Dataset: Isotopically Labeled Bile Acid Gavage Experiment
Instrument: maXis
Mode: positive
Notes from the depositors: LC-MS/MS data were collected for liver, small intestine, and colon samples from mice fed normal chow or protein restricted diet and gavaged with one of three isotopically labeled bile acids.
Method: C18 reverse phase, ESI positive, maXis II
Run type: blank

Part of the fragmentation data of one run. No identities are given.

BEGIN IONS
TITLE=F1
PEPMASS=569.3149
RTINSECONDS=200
440.8347 3
569.3152 100
END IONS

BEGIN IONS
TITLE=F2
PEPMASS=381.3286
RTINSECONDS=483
111.0397 21
121.0617 12
127.0328 7
129.0477 19
145.0416 27
347.2922 5
365.2964 6
381.3297 100
END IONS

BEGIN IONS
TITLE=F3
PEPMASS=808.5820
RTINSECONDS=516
146.9808 12
184.0728 100
185.0752 5
603.5335 3
625.5163 6
626.5274 2
747.4896 2
749.5021 6
750.5355 3
806.5659 5
808.5779 11
END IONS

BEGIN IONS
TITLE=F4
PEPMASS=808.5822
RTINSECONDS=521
86.0958 3
146.9814 12
184.0725 100
185.0742 8
603.5314 4
623.5043 3
625.5172 8
626.5191 3
747.4967 3
749.5156 8
750.5064 5
751.5153 2
806.5680 6
808.5815 15
END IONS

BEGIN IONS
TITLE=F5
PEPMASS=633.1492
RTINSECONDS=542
90.9775 1
158.9640 2
223.0674 1
224.0604 1
226.9507 3
227.0396 1
255.1179 1
281.0511 1
299.0661 1
355.0688 1
362.8536 1
373.1020 1
577.2935 1
633.1499 100
END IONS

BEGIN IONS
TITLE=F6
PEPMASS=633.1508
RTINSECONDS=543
90.9786 2
123.0385 3
158.9630 6
184.8903 1
200.9555 2
226.9518 12
237.1136 2
294.8652 2
300.0618 1
355.0697 2
357.1533 1
362.8516 1
631.4700 1
633.1502 100
END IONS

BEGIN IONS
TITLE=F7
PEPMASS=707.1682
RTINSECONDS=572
90.9751 3
123.0392 2
158.9641 3
174.9509 3
184.0723 21
185.0740 2
200.9502 11
216.9220 2
226.9492 6
242.9347 3
243.9436 2
251.1267 1
293.1364 1
707.1697 100
END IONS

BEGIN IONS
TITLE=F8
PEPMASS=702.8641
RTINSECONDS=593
90.9763 6
123.0404 4
158.9639 22
184.0731 17
193.0868 3
200.9517 11
209.0818 3
216.9212 4
226.9510 100
227.9530 4
237.1064 3
294.9385 10
362.9268 12
430.9131 7
END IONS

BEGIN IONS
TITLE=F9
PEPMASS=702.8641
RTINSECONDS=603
90.9755 4
158.9627 21
181.0826 3
184.0725 10
197.0795 3
200.9468 3
216.9241 4
226.9509 100
227.9553 4
294.9422 4
362.9258 13
368.8842 3
430.9180 3
699.9722 3
END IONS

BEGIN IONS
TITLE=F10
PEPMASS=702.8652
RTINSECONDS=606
90.9760 5
158.9640 29
184.0720 7
200.9518 8
216.9202 5
218.9189 3
226.9510 100
227.9579 5
294.9358 5
362.9278 14
430.9119 6
441.2104 2
669.4648 3
700.5455 4
END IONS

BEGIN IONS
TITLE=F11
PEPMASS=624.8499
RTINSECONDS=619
90.9770 2
158.9631 9
200.9522 9
216.9220 13
218.9189 4
226.9509 27
331.9525 3
393.9720 2
413.9789 2
477.9928 3
540.0065 10
558.0182 4
622.0287 100
623.0313 18
END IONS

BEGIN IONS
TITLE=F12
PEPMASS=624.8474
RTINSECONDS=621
90.9769 5
158.9638 13
200.9523 6
216.9224 18
218.9189 5
226.9507 28
393.9698 3
415.9730 2
475.9952 4
477.9872 4
540.0077 9
558.0195 6
622.0292 100
623.0335 16
END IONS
